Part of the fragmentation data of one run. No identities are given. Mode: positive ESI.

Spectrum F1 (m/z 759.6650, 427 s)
184.072   1000
498.377   247
480.361   124
499.386   113
496.369   64
236.148   59
86.097   56
185.076   54
125.000   50
478.347   45
500.377   29
497.373   24
186.075   23
166.062   21
496.339   21
497.353   20
481.371   16
498.980   14

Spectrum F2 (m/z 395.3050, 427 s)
377.323   1000
377.302   346
378.322   301
213.165   267
307.239   262
269.233   197
204.177   191
311.227   185
211.148   169
297.210   158
293.232   155
196.114   149
231.178   146
174.095   138
169.102   124
134.037   118
271.201   118
199.152   117

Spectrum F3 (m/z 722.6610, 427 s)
460.363   1000
442.352   352
498.377   347
236.151   209
461.374   203
499.393   132
682.466   102
328.093   95
377.318   80
548.427   78
463.374   72
464.124   70
460.402   59
140.077   56
158.086   53
685.444   52
498.406   51
466.351   50

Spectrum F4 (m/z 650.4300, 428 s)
274.069   1000
377.321   648
275.072   158
293.224   149
378.322   131
251.181   127
252.185   72
253.197   55
183.111   55
378.306   50
379.322   34
183.123   27
297.254   27
197.128   24
294.230   21
237.159   20
299.371   20
307.246   20

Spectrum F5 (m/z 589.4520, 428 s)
377.319   1000
546.701   218
448.369   188
292.104   178
261.220   164
251.183   162
216.062   159
391.091   127
413.364   114
243.209   111
135.086   86
262.257   85
297.266   85
190.014   82
547.355   80
286.248   74
573.420   74
184.125   72

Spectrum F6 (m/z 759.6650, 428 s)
184.072   1000
498.375   264
480.369   99
185.075   94
86.097   93
499.381   80
496.365   66
125.000   47
497.374   21
374.239   21
669.478   20
478.361   19
236.143   17
478.341   16
276.099   14
498.508   11
186.076   10
162.114   10

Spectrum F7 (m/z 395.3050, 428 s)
377.317   1000
267.089   435
311.237   427
395.305   414
252.106   405
209.135   344
251.174   315
187.151   305
293.218   305
122.859   220
159.130   218
135.114   215
285.265   215
185.138   214
210.141   205
312.241   205
122.889   195
143.086   170

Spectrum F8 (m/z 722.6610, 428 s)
460.369   1000
498.382   997
460.349   769
442.357   574
480.373   350
236.144   328
461.362   266
499.383   206
412.140   155
704.549   153
691.400   141
481.362   136
685.423   130
461.343   130
443.363   120
225.168   113
467.338   107
708.549   107

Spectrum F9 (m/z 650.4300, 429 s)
274.069   1000
377.320   586
378.324   264
293.224   162
275.070   132
253.196   84
294.231   56
251.187   52
183.117   44
254.199   41
307.244   32
251.173   30
279.213   29
283.240   28
308.254   26
197.131   26
227.182   26
199.144   26

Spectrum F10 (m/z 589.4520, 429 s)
377.318   1000
392.082   237
293.229   125
216.070   101
391.093   97
335.218   95
564.716   93
253.196   87
293.132   87
333.191   87
544.301   85
190.058   82
94.076   74
336.271   74
378.320   71
307.193   70
435.116   68
131.084   64

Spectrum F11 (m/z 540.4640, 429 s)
511.394   1000
160.074   893
266.282   644
209.092   594
327.197   506
503.349   425
506.440   394
267.273   306
250.166   294
498.287   256
221.089   244
480.424   238
161.084   225
429.254   200
155.092   194
247.149   187
285.299   187
527.376   187

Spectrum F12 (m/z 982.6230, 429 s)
606.158   1000
607.162   349
492.091   117
608.165   45
391.079   41
493.096   18
491.079   14
493.070   10

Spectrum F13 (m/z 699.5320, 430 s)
681.460   1000
682.465   563
324.108   179
345.182   160
612.402   126
683.458   99
377.310   95
613.409   87
684.452   58
251.173   55
377.329   53
254.199   43
585.385   42
499.296   40
305.144   40
658.399   36
317.152   35
683.494   33

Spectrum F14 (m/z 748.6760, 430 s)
486.382   1000
439.285   568
468.550   471
468.365   393
487.376   381
498.370   344
236.138   320
377.324   266
480.385   254
499.385   236
734.600   236
405.316   205
332.152   199
505.208   199
81.068   199
477.348   175
141.093   169
367.209   157

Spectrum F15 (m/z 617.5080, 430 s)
335.218   1000
336.225   170
580.526   163
235.130   161
165.123   108
326.210   104
163.144   85
601.524   67
95.051   63
544.491   62
265.198   57
519.437   57
546.500   57
81.066   56
580.373   54
545.489   51
335.255   50
310.152   45

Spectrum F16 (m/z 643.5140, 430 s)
249.059   1000
606.352   987
568.454   680
351.252   640
563.427   640
523.290   613
306.318   507
641.519   507
588.206   467
627.449   448
248.099   437
257.141   413
479.204   360
268.115   333
366.340   333
147.113   320
264.110   320
376.305   320

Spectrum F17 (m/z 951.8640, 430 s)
353.228   1000
673.473   784
657.508   618
672.492   600
671.489   548
673.511   530
576.210   496
577.254   417
604.527   374
862.634   322
401.205   296
85.099   287
619.514   278
207.143   270
863.648   270
52.065   258
781.797   244
822.598   235

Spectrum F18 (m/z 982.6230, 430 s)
606.157   1000
607.161   378
492.093   158
608.160   54
606.246   33
491.070   25
493.095   20
391.084   10
616.527   10

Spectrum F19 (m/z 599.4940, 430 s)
330.155   1000
319.223   894
581.431   529
569.353   506
280.137   470
253.152   459
557.374   449
377.311   412
299.124   376
570.416   329
175.112   306
527.491   306
558.399   306
559.165   306
560.391   294
105.068   282
553.308   282
143.119   259

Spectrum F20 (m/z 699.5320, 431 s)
681.463   1000
682.468   519
683.471   196
345.182   180
612.404   159
613.414   71
324.104   45
305.144   42
346.182   41
557.333   39
317.152   32
568.391   27
378.316   26
680.009   23
377.325   22
568.361   22
378.336   22
375.174   21

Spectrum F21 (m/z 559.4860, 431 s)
282.274   1000
277.120   850
135.116   750
117.077   717
176.068   717
261.228   695
301.131   633
308.303   616
378.339   604
187.153   600
529.385   583
557.437   583
233.231   567
93.065   564
206.084   550
276.278   506
423.295   483
237.159   417

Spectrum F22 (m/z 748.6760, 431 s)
486.378   1000
468.371   360
498.376   275
499.383   219
583.452   205
487.380   201
444.271   194
539.377   184
480.376   181
710.453   177
719.431   177
671.395   167
334.156   149
732.584   139
517.391   132
732.453   128
276.267   122
196.111   118

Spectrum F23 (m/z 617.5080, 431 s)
335.220   1000
261.219   145
421.348   127
195.096   114
527.486   114
336.223   103
336.238   87
133.102   73
195.115   73
235.133   71
236.138   69
117.072   64
601.520   61
282.192   59
537.232   59
148.118   58
279.197   58
289.264   58

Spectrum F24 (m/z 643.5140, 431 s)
377.304   1000
471.405   849
603.364   688
184.075   559
641.496   527
479.190   484
313.278   441
248.093   405
513.304   398
174.050   387
601.431   365
619.161   365
248.075   339
292.090   322
351.242   322
611.427   290
265.153   279
310.153   279

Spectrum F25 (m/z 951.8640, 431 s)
671.485   1000
673.489   320
671.461   251
889.656   232
672.471   217
637.470   175
510.363   171
863.642   171
576.194   153
640.494   132
794.575   121
673.459   118
548.214   118
353.236   114
671.333   103
326.270   100
448.283   96
638.487   93

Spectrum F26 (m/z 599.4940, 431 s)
472.329   1000
566.394   895
177.159   856
167.087   685
199.067   592
272.165   540
558.388   540
133.084   513
538.840   487
580.419   487
257.194   461
582.398   461
248.242   421
96.093   382
582.195   382
134.105   369
243.222   369
265.210   369

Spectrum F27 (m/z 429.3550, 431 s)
383.784   1000
411.352   865
391.297   641
175.115   607
392.080   528
285.222   517
412.377   517
145.103   449
271.209   393
328.273   326
109.063   303
165.094   303
171.122   292
414.331   292
267.210   281
299.276   281
192.108   258
251.180   258

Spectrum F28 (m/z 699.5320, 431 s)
681.463   1000
682.466   492
345.180   188
612.403   171
683.466   132
613.405   68
377.322   62
557.343   45
346.182   40
568.379   33
317.152   32
487.265   28
684.462   21
305.151   18
499.313   17
378.327   16
558.354   14
204.066   13

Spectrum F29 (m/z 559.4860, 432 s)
276.270   1000
521.356   652
107.092   598
544.499   576
176.071   457
302.148   446
404.230   424
519.343   421
282.282   391
165.126   348
215.122   348
519.370   339
191.087   337
293.218   337
262.250   326
521.297   326
145.064   315
405.200   315

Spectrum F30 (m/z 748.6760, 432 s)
486.373   1000
539.322   473
236.148   407
498.375   331
734.575   315
468.370   274
480.376   254
710.451   251
487.381   225
499.387   222
457.181   205
173.134   169
633.346   156
343.093   150
160.071   134
343.162   134
378.308   134
484.389   130

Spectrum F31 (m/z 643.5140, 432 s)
643.523   1000
628.343   930
641.523   703
133.096   329
625.421   275
251.119   245
583.470   245
612.392   226
145.028   202
352.256   202
603.415   201
259.167   196
325.197   189
516.309   189
294.235   183
570.389   183
386.281   177
567.469   177

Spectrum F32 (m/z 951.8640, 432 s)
353.233   1000
672.499   716
673.507   662
657.508   405
917.531   358
671.475   324
762.635   290
320.243   277
337.243   277
408.411   277
862.638   257
634.279   236
202.084   209
950.110   209
377.314   203
202.105   196
351.215   196
565.387   196

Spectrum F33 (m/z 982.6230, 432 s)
606.159   1000
607.158   361
816.406   183
492.072   82
964.699   73
391.076   71
963.677   71
491.065   70
762.630   68
851.608   63
629.422   52
881.654   47
492.098   46
371.206   41
964.584   39
787.591   38
552.338   37
353.145   36

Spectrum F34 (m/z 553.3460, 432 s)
513.416   1000
201.055   934
378.325   934
210.155   689
512.323   689
494.355   667
493.353   622
317.118   600
513.362   600
125.022   533
187.092   533
386.186   533
453.304   533
381.291   489
497.263   489
213.123   445
257.097   445
430.265   400

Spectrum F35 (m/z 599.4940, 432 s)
539.394   1000
322.110   847
503.299   789
559.395   660
580.404   613
538.506   595
545.487   546
279.217   502
258.235   431
284.237   416
133.082   402
83.089   388
319.252   388
322.236   388
224.157   386
567.256   359
478.162   345
539.360   339

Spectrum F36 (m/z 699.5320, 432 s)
681.462   1000
682.465   536
345.181   215
612.404   182
683.466   92
613.406   80
377.322   70
346.184   50
557.340   36
324.105   19
614.410   18
499.315   16
568.375   14
253.191   11
684.465   10

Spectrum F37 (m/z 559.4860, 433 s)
275.117   1000
247.103   826
262.264   686
521.349   682
521.371   667
276.268   605
531.348   547
183.115   430
184.085   419
519.113   360
121.071   349
500.473   349
127.040   346
163.159   326
386.230   326
420.286   314
254.108   302
280.101   302

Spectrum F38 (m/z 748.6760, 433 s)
486.386   1000
375.310   916
498.381   756
486.360   752
606.304   637
717.393   621
706.397   447
732.577   319
313.131   307
710.412   267
700.340   263
710.449   224
591.351   212
209.138   207
218.115   201
522.430   196
290.067   184
344.188   184

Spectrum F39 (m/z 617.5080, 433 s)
335.226   1000
608.873   722
401.345   514
481.374   433
433.239   423
95.048   398
294.144   373
336.216   317
187.151   304
386.301   244
482.363   234
289.143   204
421.341   200
96.054   184
233.130   174
391.060   174
236.118   169
523.268   169

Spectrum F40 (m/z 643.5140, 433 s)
307.144   1000
643.511   947
631.246   617
463.352   569
351.244   505
340.294   417
266.111   384
365.167   344
248.092   304
387.256   280
189.086   256
507.353   248
625.395   248
386.260   226
611.431   224
386.284   221
112.122   208
491.078   208

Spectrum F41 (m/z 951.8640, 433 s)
353.226   1000
671.491   500
796.610   485
933.677   419
673.521   358
492.362   306
578.164   276
482.337   261
823.611   239
863.633   239
933.720   238
616.481   231
240.190   209
341.169   209
616.522   201
657.490   201
639.467   187
232.145   179

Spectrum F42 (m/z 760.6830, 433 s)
498.375   1000
184.073   986
499.379   310
480.374   301
481.368   267
480.352   182
758.593   179
185.074   177
236.143   127
186.077   104
86.097   95
607.365   86
124.999   83
496.362   61
608.379   47
478.349   42
722.529   42
497.367   37

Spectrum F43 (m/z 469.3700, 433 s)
160.076   1000
431.290   239
452.359   217
161.077   96
431.273   84
432.293   72
160.108   64
177.108   48
450.336   46
453.363   37
245.135   35
454.364   34
274.116   34
188.109   31
289.203   31
320.264   31
145.053   30
346.204   29

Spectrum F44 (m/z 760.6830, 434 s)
498.378   1000
184.074   945
480.371   338
499.403   237
185.077   198
499.376   181
758.612   169
497.361   145
758.581   120
607.394   118
86.096   102
496.359   92
608.392   71
479.331   53
125.003   52
478.355   49
758.473   46
144.103   44

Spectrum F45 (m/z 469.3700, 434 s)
160.075   1000
161.078   133
431.293   89
452.361   88
453.356   50
162.093   36
142.064   30
452.344   28
429.275   25
453.327   24
128.069   22
177.103   22
214.082   17
450.346   17
149.130   15
105.072   15
272.197   14
438.340   14

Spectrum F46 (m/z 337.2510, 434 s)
298.085   1000
211.151   904
297.081   702
119.083   572
213.168   456
204.176   447
241.191   430
256.061   342
255.205   316
296.303   289
238.252   237
71.089   235
173.127   228
160.126   219
269.070   219
145.066   219
282.234   210
143.150   193

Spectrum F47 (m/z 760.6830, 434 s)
184.072   1000
498.382   720
499.384   367
480.365   133
496.368   96
185.078   76
500.387   65
722.455   63
481.371   63
376.317   58
648.371   56
236.144   56
722.669   56
760.690   48
479.348   47
758.605   46
497.367   42
608.380   38

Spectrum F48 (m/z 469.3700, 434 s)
160.075   1000
469.372   370
431.298   95
452.336   94
452.358   90
429.132   70
454.346   52
453.359   51
429.269   42
432.289   40
430.280   39
161.079   36
132.085   36
336.326   32
142.066   28
134.061   21
161.062   19
190.083   19

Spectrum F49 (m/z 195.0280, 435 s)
138.065   1000
154.929   327
138.076   272
169.103   247
170.098   232
165.066   136
93.046   121
154.045   121
111.080   106
183.125   106
179.084   86
183.083   86
166.079   65
181.115   65

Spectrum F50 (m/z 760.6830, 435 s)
498.380   1000
184.074   910
480.372   427
499.384   373
185.078   243
236.151   184
376.314   138
497.372   127
758.586   116
607.386   100
608.387   100
481.376   82
648.339   65
722.442   60
500.388   51
341.199   49
341.101   47
162.110   38

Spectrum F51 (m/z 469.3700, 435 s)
160.075   1000
161.078   105
453.364   89
193.086   79
452.357   73
429.272   59
431.302   58
432.298   53
451.380   37
429.255   37
344.229   36
188.064   35
430.285   34
428.115   32
429.157   26
454.356   25
133.101   23
153.091   23

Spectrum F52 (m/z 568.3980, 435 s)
377.322   1000
293.227   257
378.321   237
251.180   141
183.144   80
192.056   78
119.014   67
540.307   65
527.338   60
192.069   56
252.183   54
209.130   51
199.145   49
211.155   44
379.327   44
285.022   40
501.329   36
218.074   34

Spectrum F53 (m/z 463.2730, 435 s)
355.228   1000
450.334   846
257.134   317
356.225   275
421.298   244
355.204   241
423.312   213
192.119   151
382.191   145
419.165   145
199.101   135
424.274   125
211.092   119
147.113   114
435.301   109
422.350   107
433.307   104
197.228   99

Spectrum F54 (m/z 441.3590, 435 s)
191.140   1000
173.135   965
187.142   953
423.364   947
230.110   591
313.240   491
423.335   462
157.098   433
324.176   415
401.279   327
274.228   310
283.266   298
159.116   281
317.240   263
367.311   257
199.144   251
268.187   246
160.075   240

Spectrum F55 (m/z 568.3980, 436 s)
377.322   1000
378.324   278
192.063   252
251.181   229
253.194   181
293.229   131
568.398   124
204.104   92
183.121   79
294.231   71
361.174   68
252.192   58
471.294   57
252.175   45
132.998   44
283.235   40
307.243   39
553.429   38

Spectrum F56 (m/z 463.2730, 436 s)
450.341   1000
308.295   297
450.321   251
355.231   165
447.130   96
422.335   85
356.232   85
240.041   78
445.335   78
435.320   76
423.332   67
278.964   63
446.340   61
225.133   54
184.085   52
290.167   50
344.139   46
446.189   46

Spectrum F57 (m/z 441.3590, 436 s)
385.229   1000
311.154   774
428.303   500
427.362   353
160.074   298
329.171   270
161.135   222
185.138   222
230.162   213
411.319   209
261.152   192
386.242   187
396.346   170
225.165   161
427.169   152
400.312   148
423.328   144
399.355   139

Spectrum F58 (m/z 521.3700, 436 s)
521.370   1000
190.046   112
418.989   104
479.163   90
511.460   90
244.148   86
267.294   73
481.386   71
422.131   65
419.301   63
253.192   57
216.095   55
388.077   53
504.180   51
175.082   49
268.117   49
457.392   49
480.303   47

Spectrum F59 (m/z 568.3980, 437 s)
377.319   1000
293.228   358
378.326   345
253.192   203
192.059   168
251.179   128
174.138   127
297.260   120
225.161   93
227.181   92
433.331   85
269.230   80
183.111   76
379.336   76
223.152   63
496.138   63
526.356   62
368.358   59

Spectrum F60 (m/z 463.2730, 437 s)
450.339   1000
450.312   762
308.291   394
402.304   206
423.331   189
294.224   183
428.297   178
283.138   172
229.785   156
209.107   150
171.088   133
339.333   128
274.148   122
446.288   117
160.065   106
253.151   106
406.326   94
448.325   89

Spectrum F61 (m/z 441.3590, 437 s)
385.230   1000
381.324   96
400.313   86
386.235   79
217.162   67
404.363   67
329.164   63
317.212   57
169.094   51
124.074   49
147.114   47
173.129   47
376.300   47
175.095   45
393.303   43
409.326   41
423.333   41
145.104   39

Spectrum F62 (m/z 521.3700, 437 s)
521.371   1000
353.193   295
192.052   254
505.431   218
133.088   197
192.142   155
491.346   155
190.056   140
504.239   140
507.095   140
449.260   124
263.157   114
336.247   109
239.173   104
111.060   93
269.196   93
325.110   88
417.249   88

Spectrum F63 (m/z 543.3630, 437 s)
160.074   1000
421.245   752
377.315   479
253.197   424
377.335   419
169.049   408
237.164   314
157.102   261
141.054   228
223.145   209
376.321   198
419.217   194
337.302   183
189.164   177
248.057   159
275.184   155
391.181   147
417.211   143

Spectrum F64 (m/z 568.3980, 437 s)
377.322   1000
378.330   452
293.227   389
251.178   215
378.314   182
192.067   157
526.376   142
509.398   106
259.246   104
229.095   96
383.293   92
283.241   90
160.066   84
447.321   84
294.238   78
254.196   76
253.190   66
251.167   65

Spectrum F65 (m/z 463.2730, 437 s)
463.278   1000
446.308   845
450.338   439
377.347   374
447.318   363
274.104   252
421.218   232
204.142   219
426.381   187
238.130   181
330.237   181
291.180   168
91.048   161
350.180   161
424.324   161
241.132   155
349.289   155
425.298   155

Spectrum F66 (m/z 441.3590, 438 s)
385.228   1000
386.223   271
178.080   160
386.441   100
428.300   89
209.962   74
412.290   70
340.312   68
189.092   64
233.143   61
400.322   53
424.289   52
205.093   51
301.162   51
418.305   51
317.210   45
396.302   45
141.096   43

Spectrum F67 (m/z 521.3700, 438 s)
521.369   1000
479.317   413
489.287   390
248.131   379
493.504   357
394.144   323
277.279   312
265.267   301
481.327   301
277.210   268
266.052   245
433.292   245
238.125   234
260.096   234
285.122   212
396.145   201
505.308   201
89.055   190

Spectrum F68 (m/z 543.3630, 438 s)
377.322   1000
421.235   645
160.081   514
185.129   368
253.193   316
157.099   294
141.048   286
251.178   276
169.055   260
525.383   225
392.200   225
183.115   194
262.137   189
419.218   184
249.111   178
171.121   173
461.274   167
421.260   152

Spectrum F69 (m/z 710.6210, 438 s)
276.270   1000
530.492   293
531.497   194
532.513   182
277.272   149
259.242   129
294.278   115
272.258   89
368.315   85
350.304   58
260.245   58
548.501   56
548.527   44
133.107   28
338.301   26
533.505   24
205.194   23
295.283   21

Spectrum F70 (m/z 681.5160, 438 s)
345.181   1000
612.405   647
377.318   429
613.419   347
558.338   296
499.316   276
378.310   271
568.374   240
346.186   232
613.395   204
317.145   201
569.380   175
253.193   171
557.339   167
251.187   127
681.518   125
197.133   120
663.440   117

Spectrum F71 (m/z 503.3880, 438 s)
174.055   1000
191.080   238
146.062   222
162.054   214
485.368   152
463.280   91
463.295   74
486.373   74
465.334   73
295.307   68
175.148   56
337.067   47
324.317   46
464.285   41
331.248   37
485.392   32
463.322   30
487.376   29

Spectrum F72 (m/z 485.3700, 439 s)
174.055   1000
485.371   281
175.056   131
191.082   70
261.136   52
145.039   40
414.308   38
311.295   37
384.347   34
312.331   34
392.147   29
324.332   28
123.055   27
175.150   24
208.139   23
227.141   23
175.159   22
133.061   22

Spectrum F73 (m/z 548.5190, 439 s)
276.268   1000
259.241   286
511.340   243
530.491   146
277.271   143
294.279   116
350.308   114
251.127   107
165.134   76
161.132   67
504.518   63
105.066   57
133.105   56
251.238   50
259.257   47
237.105   46
272.280   41
219.211   39

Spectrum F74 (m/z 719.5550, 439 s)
460.364   1000
480.363   393
590.353   340
342.136   302
498.388   269
253.147   263
498.360   245
578.500   217
183.114   208
286.133   204
381.259   191
559.461   183
349.163   162
717.608   162
517.435   119
591.369   119
340.209   110
474.389   110

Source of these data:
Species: Lecanicillium psalliotae
MS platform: Xevo TQ MS
Medium: coffee
Strain: H35
Study: L psaliote H35 pure compared on three substrates
Repository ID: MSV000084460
